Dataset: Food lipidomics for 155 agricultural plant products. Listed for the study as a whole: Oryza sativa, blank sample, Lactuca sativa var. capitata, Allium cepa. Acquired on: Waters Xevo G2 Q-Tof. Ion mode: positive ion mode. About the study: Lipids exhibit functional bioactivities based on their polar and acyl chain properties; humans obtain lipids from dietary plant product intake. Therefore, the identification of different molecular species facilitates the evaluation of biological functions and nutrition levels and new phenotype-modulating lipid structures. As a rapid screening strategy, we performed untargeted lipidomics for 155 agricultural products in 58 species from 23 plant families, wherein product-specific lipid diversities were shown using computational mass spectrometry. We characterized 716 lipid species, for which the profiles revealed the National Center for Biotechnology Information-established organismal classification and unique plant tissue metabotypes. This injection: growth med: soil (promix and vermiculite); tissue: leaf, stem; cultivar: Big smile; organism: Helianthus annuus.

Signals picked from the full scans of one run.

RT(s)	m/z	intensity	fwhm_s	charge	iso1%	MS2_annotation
15	118.088	1.6e4	5	-	-
16	156.043	1.6e4	5	-	-
16	289.034	3.8e3	5	-	-
17	417.131	4.1e4	6	-	-
17	433.126	1.1e4	7	-	-
17	181.088	4.3e3	19	-	-
17	381.094	4.1e3	7	-	-
17	233.069	2.5e3	5	-	-
19	259.097	5.0e4	8	1	18
19	396.202	2.4e4	10	1	20
19	394.187	1.6e4	9	-	-
19	277.108	1.5e4	8	1	14
19	165.056	1.4e4	8	1	10
19	395.175	1.3e4	8	-	-
19	377.160	1.1e4	8	-	-
19	359.150	1.1e4	8	-	-
19	231.102	7.4e3	10	-	-
19	341.139	7.2e3	6	-	-
19	241.088	6.5e3	7	-	-
19	362.097	4.7e3	10	-	-
19	213.092	4.4e3	10	-	-
19	360.158	4.2e3	13	-	-
19	331.084	3.9e3	9	-	-
19	217.087	3.1e3	8	-	-
19	347.077	3.0e3	8	-	-
19	775.296	1.8e3	10	-	-
22	343.154	1.1e5	9	1	22
22	379.176	5.9e4	9	1	23
22	243.102	3.6e4	9	1	17
22	361.165	3.2e4	9	-	-
22	261.112	3.1e4	9	-	-
22	325.144	2.0e4	9	-	-
22	245.117	9.6e3	12	1	12
22	215.108	9.5e3	9	-	-
22	363.180	9.2e3	15	-	-
22	263.127	5.1e3	10	-	-
22	227.107	4.9e3	14	-	-
22	233.117	3.6e3	7	-	-
22	770.342	3.1e3	14	1	48
22	199.113	2.0e3	11	-	-
24	285.222	2.5e4	11	1	23
24	375.108	1.6e4	8	1	21
24	301.107	1.4e4	12	1	17
24	227.180	1.1e4	11	-	-
24	225.091	7.8e3	10	-	-
24	283.206	3.2e3	8	1	21
24	257.226	3.2e3	13	-	-
24	211.148	2.9e3	9	-	-
24	173.133	2.9e3	10	-	-
24	419.222	2.7e3	8	1	21
24	147.118	2.5e3	9	-	-
24	255.211	2.4e3	9	-	-
24	239.178	2.0e3	13	-	-
24	345.244	1.9e3	11	-	-
24	133.102	1.7e3	11	-	-
26	345.097	1.7e5	9	1	22	Nevadensin, C18H16O7 [M+H]+
26	268.214	5.2e3	14	-	-
26	161.133	3.7e3	11	-	-
26	159.117	3.3e3	11	1	12
26	199.148	2.8e3	10	-	-
26	145.101	2.3e3	14	-	-
26	315.086	2.2e3	14	-	-
26	203.144	1.8e3	17	-	-
28	229.125	2.9e3	17	-	-
29	185.132	5.1e3	9	1	12
29	283.155	4.4e3	9	-	-
29	403.250	4.2e3	11	1	26
31	231.138	2.9e4	10	1	17
31	205.123	3.2e3	8	1	19
31	213.128	2.7e3	7	1	17
31	175.076	2.3e3	8	-	-
31	151.076	1.7e3	9	-	-
32	249.149	1.2e4	9	-	-
32	772.355	5.5e3	12	-	-
32	163.076	2.8e3	7	-	-
34	177.093	1.8e3	4	-	-
36	773.357	2.2e3	12	-	-
38	359.113	6.5e3	9	-	-
38	269.202	3.8e3	7	-	-
39	301.216	1.7e3	5	-	-
40	345.242	2.2e3	4	1	31
41	287.238	4.9e3	9	-	-
41	269.227	4.0e3	10	1	26
41	345.238	2.1e3	4	-	-
42	288.292	2.1e3	3	-	-
43	343.226	1.8e3	7	-	-
47	267.187	6.0e3	3	-	-
47	268.193	2.7e3	6	-	-
48	269.202	4.4e3	6	-	-
48	267.186	5.9e3	7	-	-
48	288.289	2.3e3	8	-	-
49	288.292	1.9e3	3	-	-
57	175.148	1.8e3	7	-	-
57	287.237	5.9e3	8	1	21
58	269.226	2.0e4	8	1	24
59	387.250	4.4e3	8	-	-
59	452.322	2.0e3	8	-	-
59	161.133	2.8e3	8	1	13
59	347.258	2.1e3	8	-	-
59	329.249	1.7e3	8	-	-
60	213.164	2.6e3	7	-	-
74	694.403	1.8e3	5	-	-
74	309.119	3.6e3	6	-	-
76	316.284	5.1e3	6	-	-
76	279.159	2.3e3	6	-	-
78	149.023	6.7e3	6	-	-
78	518.324	5.8e3	12	1	28
80	694.401	1.9e3	3	1	48
83	401.269	3.5e3	5	-	-
84	320.221	1.7e3	5	-	-
90	497.311	9.5e3	6	1	34
90	335.258	4.1e3	11	-	-
90	318.303	1.7e3	7	-	-
92	553.281	1.9e3	7	1	31
93	546.362	2.0e3	10	1	27
95	353.268	4.4e4	10	1	26	C21H37O4+
95	532.348	2.7e4	10	1	32
95	520.339	1.2e4	10	1	35
95	537.304	8.6e3	12	1	31
95	261.221	6.3e3	11	1	19
95	1051.621	5.1e3	11	1	53
95	515.322	4.6e3	10	1	21
96	573.376	1.8e3	10	-	-
105	326.376	2.0e3	3	-	-
107	504.323	1.5e4	4	1	33
107	487.297	8.1e3	4	1	26
107	545.351	3.6e3	6	-	-
107	546.365	2.9e3	4	-	-
109	742.475	2.7e3	5	1	35
109	228.232	2.5e3	4	-	-
109	1328.073	1.8e3	4	-	-
109	1327.088	2.5e3	4	3	185
110	995.804	1.2e4	3	2	68
110	995.556	1.1e4	3	2	98
110	995.298	5.2e3	4	-	-
110	1327.735	3.4e3	4	1	22
110	1326.740	2.4e3	3	3	154
110	425.325	1.8e3	3	1	37
111	995.306	3.0e3	3	-	-
112	355.284	3.8e3	3	1	17
113	740.456	7.4e3	4	1	48
113	758.467	2.4e3	6	-	-
113	534.363	1.9e3	5	1	27
114	496.338	1.0e4	5	1	27	LPC 16:0, C24H50NO7P [M+H]+
114	522.357	1.7e3	3	-	-
115	353.269	3.1e3	7	-	-
117	991.806	1.2e4	4	1	19
117	991.556	1.0e4	4	2	103
117	992.306	6.6e3	4	-	-
117	991.306	4.4e3	4	-	-
118	1321.413	2.2e3	4	3	214
118	393.276	2.1e3	4	1	43
118	995.310	2.1e3	3	2	69
119	375.270	3.5e3	3	1	40
121	601.421	2.0e3	5	-	-
121	619.432	8.6e3	3	1	31
122	618.427	7.0e3	4	-	-
123	439.341	6.7e3	3	-	-
123	421.330	2.4e3	4	1	36
123	686.447	2.0e3	5	-	-
124	888.531	1.8e3	3	1	66
124	440.344	1.9e3	4	-	-
125	336.325	6.5e3	4	1	27
127	299.255	1.8e3	4	-	-
128	840.544	6.9e3	3	1	46
128	609.449	2.2e3	4	1	39
128	845.501	1.9e3	5	1	54
129	856.539	9.5e3	4	1	45
129	838.530	3.9e3	4	1	48
129	352.321	3.4e3	7	1	32
129	771.506	1.7e3	5	-	-
130	566.380	1.7e5	5	1	32
130	629.256	3.8e3	5	1	41
130	628.252	1.9e3	6	-	-
130	383.315	2.0e3	4	1	32
132	301.216	1.9e4	4	1	20
132	255.212	3.8e3	5	-	-
136	263.239	1.8e3	7	-	-
137	315.253	5.1e4	4	1	21
137	241.180	4.1e3	3	-	-
137	259.190	3.8e3	4	-	-
138	377.305	2.7e3	4	1	36
140	726.477	1.7e4	4	1	44
140	731.434	7.2e3	4	1	42
140	529.387	4.0e3	4	1	35
140	395.315	4.0e3	6	1	29
142	256.264	6.9e3	3	1	22
142	738.475	3.1e3	4	1	52
142	721.458	1.9e3	6	-	-
143	313.273	3.0e3	3	-	-
144	826.518	2.9e3	5	-	-
144	559.401	1.7e3	5	-	-
145	566.390	5.1e3	4	-	-
148	411.311	3.1e3	4	-	-
149	567.404	1.9e3	12	-	-
150	467.337	4.1e3	4	1	22
153	601.422	1.2e5	8	1	41	C40H57O4+
153	600.416	5.9e4	10	-	-
153	583.413	3.5e4	8	1	45
153	565.403	1.1e4	8	-	-
